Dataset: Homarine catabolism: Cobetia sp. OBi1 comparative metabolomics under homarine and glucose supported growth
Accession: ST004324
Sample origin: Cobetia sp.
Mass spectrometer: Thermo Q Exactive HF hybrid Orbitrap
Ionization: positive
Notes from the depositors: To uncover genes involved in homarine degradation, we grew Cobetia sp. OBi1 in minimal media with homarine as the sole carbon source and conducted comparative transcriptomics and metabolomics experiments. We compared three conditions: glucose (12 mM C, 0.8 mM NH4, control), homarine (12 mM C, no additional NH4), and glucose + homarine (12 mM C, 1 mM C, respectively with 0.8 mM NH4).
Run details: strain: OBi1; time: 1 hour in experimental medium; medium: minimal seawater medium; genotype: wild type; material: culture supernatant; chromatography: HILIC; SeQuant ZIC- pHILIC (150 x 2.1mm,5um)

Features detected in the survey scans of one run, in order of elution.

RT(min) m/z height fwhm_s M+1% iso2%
5.41 141.509 8.8e4 9 - -
5.41 478.209 7.2e4 35 - -
5.41 472.177 4.2e4 16 - -
5.41 230.045 3.9e4 35 - -
5.41 91.042 3.0e4 46 - -
5.43 279.125 5.9e4 48 - -
5.43 120.081 5.3e4 25 - -
5.43 153.066 4.9e4 14 - -
5.43 312.230 4.8e4 32 - -
5.44 450.195 9.6e4 41 - -
5.44 708.512 8.0e4 7 - -
5.44 326.175 7.9e4 33 - -
5.44 230.140 6.1e4 41 - -
5.44 178.058 5.4e4 5 - -
5.44 118.123 4.8e4 15 - -
5.44 215.088 3.9e4 6 - -
5.44 230.093 3.7e4 127 - -
5.44 257.153 3.7e4 6 - -
5.46 360.181 1.4e5 49 - -
5.46 78.035 9.1e4 22 - -
5.46 106.053 8.8e4 107 - -
5.46 102.067 3.6e4 26 - -
5.47 302.115 1.1e5 56 - -
5.47 167.155 6.7e4 17 - -
5.47 312.041 6.6e4 12 - -
5.47 250.052 6.6e4 26 - -
5.47 227.827 5.5e4 15 - -
5.47 399.110 4.6e4 19 - -
5.49 358.202 9.8e4 26 - -
5.49 312.196 8.0e4 42 - -
5.49 86.097 5.8e4 29 - -
5.49 140.644 4.3e4 5 - -
5.49 231.077 3.4e4 9 - -
5.49 142.519 2.9e4 8 - -
5.50 162.055 1.6e5 25 - -
5.50 96.077 6.9e4 22 - -
5.50 184.181 6.8e4 95 - -
5.50 150.103 4.7e4 26 - -
5.50 107.967 3.1e4 7 - -
5.52 119.061 1.6e5 31 - -
5.52 105.045 9.5e4 29 - -
5.52 212.074 6.7e4 24 - -
5.53 369.135 1.2e5 35 - -
5.53 123.056 7.4e4 48 - -
5.53 67.042 6.9e4 116 - -
5.53 500.191 6.0e4 16 - -
5.53 211.108 5.7e4 35 - -
5.53 246.243 4.4e4 7 - -
5.55 473.265 5.4e4 19 - -
5.56 392.288 4.7e4 37 - -
5.56 101.108 4.5e4 17 - -
5.58 143.081 1.6e5 24 - -
5.58 140.641 1.1e5 25 - -
5.58 141.509 1.0e5 12 - -
5.58 420.332 7.8e4 53 - -
5.58 107.071 4.1e4 9 - -
5.58 114.067 3.8e4 28 - -
5.59 338.057 9.8e4 107 - -
5.59 339.182 7.2e4 90 - -
5.59 285.201 5.5e4 25 - -
5.59 279.060 4.7e4 5 - -
5.59 97.050 4.4e4 46 - -
5.59 299.044 3.8e4 22 - -
5.59 79.042 3.5e4 16 - -
5.61 405.054 8.9e4 19 - -
5.61 60.058 8.5e4 87 - -
5.61 268.155 8.3e4 34 - -
5.63 499.188 1.6e5 40 - -
5.63 141.197 5.7e4 14 - -
5.63 123.486 4.2e4 16 - -
5.63 215.045 3.3e4 23 - -
5.64 227.823 7.1e4 24 - -
5.64 120.067 5.7e4 17 - -
5.64 222.113 5.5e4 34 - -
5.64 217.061 4.8e4 10 - -
5.64 65.027 3.7e4 39 - -
5.67 112.096 7.5e4 27 - -
5.67 148.113 4.8e4 8 - -
5.67 286.160 4.3e4 20 - -
5.67 184.170 4.1e4 17 - -
5.67 137.108 3.3e4 23 - -
5.69 460.270 6.9e4 68 - -
5.69 263.084 4.9e4 43 - -
5.69 158.166 4.8e4 19 - -
5.69 145.098 3.2e4 24 - -
5.69 318.301 3.2e4 10 - -
5.70 249.103 6.7e4 47 - -
5.70 472.177 5.5e4 20 - -
5.70 310.045 4.6e4 8 - -
5.70 177.114 4.6e4 7 - -
5.70 95.086 3.5e4 91 - -
5.70 313.177 3.3e4 82 - -
5.72 150.103 4.6e4 62 - -
5.72 133.064 4.2e4 12 - -
5.72 79.042 4.1e4 8 - -
5.72 140.071 3.6e4 14 - -
5.72 230.045 3.2e4 8 - -
5.73 88.113 5.8e4 17 - -
5.75 141.509 5.8e4 7 - -
5.75 104.037 4.3e4 9 - -
5.75 343.174 3.7e4 21 - -
5.75 207.124 3.6e4 12 - -
5.75 156.102 3.0e4 19 - -
5.75 116.127 2.7e4 6 - -
5.76 244.264 5.1e4 17 - -
5.76 148.087 4.9e4 76 - -
5.76 163.098 4.7e4 85 - -
5.76 407.051 3.7e4 10 - -
5.76 680.481 3.3e4 56 - -
5.76 212.213 3.2e4 38 - -
5.76 500.191 2.9e4 13 - -
5.78 195.028 7.9e4 29 - -
5.78 66.035 4.8e4 99 - -
5.78 371.328 3.9e4 45 - -
5.80 151.087 4.2e4 10 - -
5.80 156.991 3.6e4 43 - -
5.80 275.278 3.3e4 27 - -
5.80 97.065 3.0e4 67 - -
5.80 216.096 2.5e4 11 - -
5.80 339.089 2.4e4 61 - -
5.81 105.045 9.9e4 8 - -
5.81 479.202 3.7e4 10 - -
5.81 91.042 3.6e4 22 - -
5.81 146.118 2.4e4 14 - -
5.81 174.137 2.4e4 4 - -
5.81 93.035 2.3e4 9 - -
5.83 104.038 4.8e4 117 - -
5.83 342.108 3.8e4 64 - -
5.83 247.167 3.8e4 48 - -
5.83 286.213 3.2e4 65 - -
5.83 101.080 2.3e4 54 - -
5.83 136.076 2.3e4 72 - -
5.83 195.077 1.9e4 7 - -
5.83 123.487 1.9e4 9 - -
5.84 136.087 4.3e4 88 - -
5.84 138.103 4.2e4 51 - -
5.84 230.093 3.6e4 14 - -
5.84 158.097 3.3e4 32 - -
5.84 257.153 3.1e4 5 - -
5.84 113.079 2.5e4 5 - -
5.84 198.149 1.9e4 6 - -
5.86 186.197 3.0e4 38 - -
5.86 493.328 3.0e4 54 - -
5.86 437.044 2.9e4 58 - -
5.86 164.046 2.9e4 22 - -
5.86 162.113 2.5e4 9 - -
5.86 100.088 1.9e4 15 - -
5.87 199.049 3.6e4 77 - -
5.87 709.516 3.2e4 17 - -
5.87 141.984 2.8e4 71 - -
5.87 420.215 2.6e4 11 - -
5.87 180.982 2.2e4 9 - -
5.87 484.080 2.2e4 18 - -
5.87 129.103 1.9e4 21 - -
5.87 438.380 1.8e4 15 - -
5.89 102.067 5.2e4 22 - -
5.89 137.071 4.1e4 22 - -
5.89 93.058 3.0e4 18 - -
5.89 84.045 2.2e4 36 - -
5.89 272.295 2.2e4 13 - -
5.89 324.217 2.0e4 15 - -
5.89 95.063 1.8e4 8 - -
5.89 233.112 1.8e4 5 - -
5.90 117.103 2.2e4 11 - -
5.90 117.114 2.1e4 9 - -
5.92 343.155 3.4e4 79 - -
5.92 332.186 3.4e4 34 - -
5.92 344.299 2.7e4 57 - -
5.92 384.404 2.7e4 60 - -
5.92 126.078 2.4e4 19 - -
5.92 127.123 2.4e4 28 - -
5.92 112.040 1.8e4 10 - -
5.92 255.207 1.8e4 8 - -
5.94 355.935 5.2e4 30 - -
5.94 195.123 3.7e4 82 - -
5.94 323.057 3.2e4 23 - -
5.94 84.058 3.2e4 33 - -
5.94 294.207 3.2e4 51 - -
5.94 227.821 2.0e4 41 - -
5.94 164.119 1.9e4 28 - -
5.95 134.118 7.3e4 40 - -
5.95 140.144 3.7e4 44 - -
5.95 428.276 2.8e4 47 - -
5.95 251.985 2.2e4 63 - -
5.97 105.045 7.4e4 6 - -
5.97 108.045 3.3e4 33 - -
5.97 398.375 3.1e4 14 - -
5.97 137.054 3.0e4 25 - -
5.97 136.062 2.4e4 42 - -
5.97 279.020 2.3e4 27 - -
5.97 148.040 1.9e4 6 - -
5.97 236.074 1.9e4 8 - -
5.97 399.395 1.8e4 15 - -
5.98 365.317 2.4e4 26 - -
6.00 262.238 2.5e4 9 - -
6.01 159.150 4.6e4 68 - -
6.01 231.077 3.3e4 66 - -
6.01 203.102 2.5e4 55 - -
6.01 150.092 2.4e4 38 - -
6.03 178.987 5.4e4 96 - -
6.03 312.230 3.7e4 52 - -
6.03 79.042 2.4e4 15 - -
6.03 133.076 1.9e4 20 - -
6.05 112.062 1.6e5 17 - -
6.05 105.045 7.5e4 7 - -
6.05 96.056 6.3e4 15 - -
6.05 69.046 6.1e4 39 - -
6.05 153.103 2.5e4 31 - -
6.05 127.062 2.3e4 53 - -
6.05 113.046 2.3e4 41 - -
6.05 116.127 1.9e4 13 - -
6.06 383.115 4.8e4 51 - -
6.06 85.052 3.1e4 11 - -
6.06 158.118 2.4e4 54 - -
6.06 162.067 2.3e4 9 - -
6.06 209.154 2.3e4 25 - -
6.06 186.186 2.2e4 33 - -
6.06 120.081 2.2e4 10 - -
6.06 172.134 2.0e4 34 - -
6.06 106.066 2.0e4 23 - -
6.06 134.097 2.0e4 11 - -
6.06 204.124 1.9e4 8 - -
6.06 304.285 1.9e4 9 - -
6.08 259.148 4.1e4 66 - -
6.08 198.149 2.0e4 11 - -
6.08 85.040 2.0e4 18 - -
6.09 135.081 2.9e4 34 - -
6.09 220.170 2.8e4 28 - -
6.09 216.096 2.2e4 23 - -
6.11 139.087 3.0e4 82 - -
6.11 162.103 2.1e4 56 - -
6.11 521.359 2.0e4 17 - -
6.12 224.100 4.1e4 81 - -
6.12 174.113 2.0e4 35 - -
6.14 154.087 2.7e4 21 - -
6.14 217.108 2.3e4 58 - -
6.14 156.139 1.9e4 15 - -
6.14 352.260 1.8e4 20 - -
6.17 75.101 1.3e5 5 - -
6.17 384.359 2.6e4 47 - -
6.17 536.166 2.2e4 14 - -
6.17 143.084 1.8e4 4 - -
6.18 193.061 2.6e4 21 - -
6.20 105.045 8.6e4 9 - -
6.20 355.369 1.8e4 6 - -
6.20 278.212 1.8e4 5 - -
6.22 273.254 3.7e4 92 - -
6.22 282.031 2.2e4 41 - -
6.22 377.144 2.0e4 15 - -
6.23 106.087 1.6e5 10 - -
6.23 520.356 4.9e4 54 - -
6.23 399.110 4.8e4 76 - -
6.23 149.083 4.1e4 90 - -
6.23 149.071 2.7e4 39 - -
6.23 272.259 2.2e4 9 - -
6.23 116.127 2.1e4 7 - -
6.25 354.052 1.1e5 127 - -
6.25 122.061 1.8e4 6 - -
6.26 188.092 1.5e5 28 - -
6.26 185.165 4.6e4 35 - -
6.26 234.186 3.1e4 36 - -
6.26 123.085 2.2e4 16 - -
6.26 162.067 1.9e4 7 - -
6.28 181.015 3.0e4 22 - -
6.28 258.280 2.7e4 82 - -
6.28 198.149 2.1e4 12 - -
6.28 359.205 1.8e4 26 - -
6.29 126.055 1.2e5 24 - -
6.29 68.050 1.9e4 49 - -
6.31 137.046 7.0e4 27 - -
6.31 202.217 3.5e4 55 - -
6.31 261.955 2.5e4 38 - -
6.32 257.153 3.1e4 53 - -
6.32 334.311 1.9e4 26 - -
6.32 291.273 1.8e4 9 - -
6.34 153.066 4.7e4 27 - -
6.34 177.114 2.5e4 75 - -
6.34 162.009 1.8e4 10 - -
6.34 406.057 1.8e4 16 - -
6.36 121.040 4.1e4 46 - -
6.36 107.071 3.1e4 85 - -
6.39 151.098 3.2e4 65 - -
6.39 154.087 2.8e4 54 - -
6.39 67.030 1.9e4 15 - -
6.40 244.119 2.4e4 8 - -
6.40 228.124 2.0e4 39 - -
6.40 278.212 1.8e4 7 - -
6.42 98.061 4.6e4 62 - -
6.42 121.029 2.5e4 80 - -
6.42 288.944 2.5e4 70 - -
6.42 330.959 1.9e4 23 - -
6.42 144.081 1.8e4 9 - -
6.43 88.051 3.8e4 26 - -
6.43 126.078 2.8e4 11 - -
6.43 202.062 2.4e4 30 - -
6.43 94.046 2.0e4 8 - -
6.43 216.124 1.9e4 28 - -
6.43 273.127 1.9e4 26 - -
6.45 220.170 1.8e4 11 - -
6.45 366.374 1.8e4 15 - -
6.45 115.051 1.8e4 12 - -
6.45 89.035 1.8e4 14 - -
6.47 371.093 3.5e4 29 - -
6.47 166.087 2.2e4 67 - -
6.47 154.098 2.0e4 26 - -
6.47 521.359 1.8e4 5 - -
6.48 216.066 3.8e4 35 - -
6.48 156.102 2.4e4 30 - -
6.48 117.103 2.2e4 45 - -
6.48 262.144 2.1e4 40 - -
6.48 200.969 1.8e4 17 - -
6.50 103.087 4.2e4 53 - -
6.50 93.035 2.0e4 16 - -
6.50 272.259 1.9e4 15 - -
6.50 153.103 1.8e4 8 - -
6.51 145.069 2.1e4 22 - -
6.53 287.008 5.6e4 49 - -
6.53 186.067 3.0e4 43 - -
6.53 186.222 1.8e4 25 - -
6.55 168.066 2.5e4 27 - -
6.55 84.045 2.0e4 37 - -
6.56 129.077 3.0e4 69 - -
6.58 105.045 7.1e4 17 - -
6.58 245.981 4.9e4 45 - -
6.58 170.118 3.7e4 79 - -
6.58 133.064 3.6e4 57 - -
6.59 208.170 2.7e4 76 - -
6.59 156.077 1.9e4 39 - -
6.63 139.073 3.3e4 18 - -
6.63 316.285 2.9e4 53 - -
6.66 144.102 9.6e4 25 - -
6.66 75.056 9.6e4 62 - -
6.66 82.066 1.9e4 35 - -
6.67 67.030 2.1e4 8 - -
6.67 157.084 2.1e4 10 - -
6.70 406.057 2.5e4 7 - -
6.72 105.045 7.5e4 18 - -
6.72 60.058 7.1e4 14 - -
6.72 261.122 5.1e4 47 - -
6.72 334.311 1.8e4 7 - -
6.72 173.129 1.8e4 19 - -
6.74 126.078 2.5e4 10 - -
6.74 204.124 2.0e4 49 - -
6.75 142.123 3.9e4 40 - -
6.75 90.056 2.8e4 15 - -
6.75 258.040 2.5e4 42 - -
6.75 318.301 2.0e4 29 - -
6.75 174.113 1.9e4 22 - -
6.75 208.181 1.9e4 10 - -
6.75 316.189 1.8e4 7 - -
6.77 100.113 1.6e5 5 - -
6.77 200.969 2.0e4 19 - -
6.77 101.080 1.9e4 7 - -
6.77 431.385 1.8e4 16 - -
6.78 231.252 2.3e4 65 - -
6.78 310.926 2.1e4 30 - -
6.78 183.077 1.9e4 7 - -
6.80 313.997 5.8e4 70 - -
6.80 357.099 2.8e4 61 - -
6.80 213.065 2.0e4 20 - -
6.80 162.077 1.8e4 13 - -
6.81 94.046 2.1e4 7 - -
6.81 145.080 1.8e4 9 - -
6.83 330.265 3.4e4 20 - -
6.83 235.081 3.0e4 46 - -
6.83 262.238 2.3e4 5 - -
6.83 217.089 2.0e4 48 - -
6.83 180.982 1.9e4 41 - -
6.83 195.077 1.8e4 10 - -
6.84 435.107 7.5e4 21 - -
6.84 96.056 6.6e4 12 - -
6.84 120.081 2.5e4 6 - -
6.84 663.455 2.2e4 64 - -
6.84 365.317 2.0e4 44 - -
6.84 156.150 1.8e4 11 - -
6.86 120.056 5.4e4 10 - -
6.86 76.077 4.4e4 20 - -
6.86 474.895 2.5e4 33 - -
6.86 159.031 2.4e4 9 - -
6.86 82.066 2.2e4 21 - -
6.88 212.075 5.7e4 73 - -
6.88 233.113 2.4e4 62 - -
6.88 100.040 2.4e4 71 - -
6.88 137.057 2.3e4 10 - -
6.88 365.205 1.9e4 6 - -
6.89 377.054 1.5e5 18 - -
6.89 225.208 1.4e5 173 - -
6.89 171.092 1.1e5 6 - -
6.89 340.156 5.9e4 14 - -
6.89 304.285 2.2e4 9 - -
6.89 187.087 2.0e4 6 - -
6.91 85.052 6.2e4 17 - -
6.91 101.116 2.7e4 10 - -
6.91 133.063 2.6e4 5 - -
6.91 140.071 2.1e4 48 - -
6.91 135.067 2.1e4 7 - -
6.91 291.273 1.8e4 7 - -
6.92 329.280 6.9e4 103 - -
6.92 99.092 2.9e4 83 - -
6.92 198.149 2.2e4 16 - -
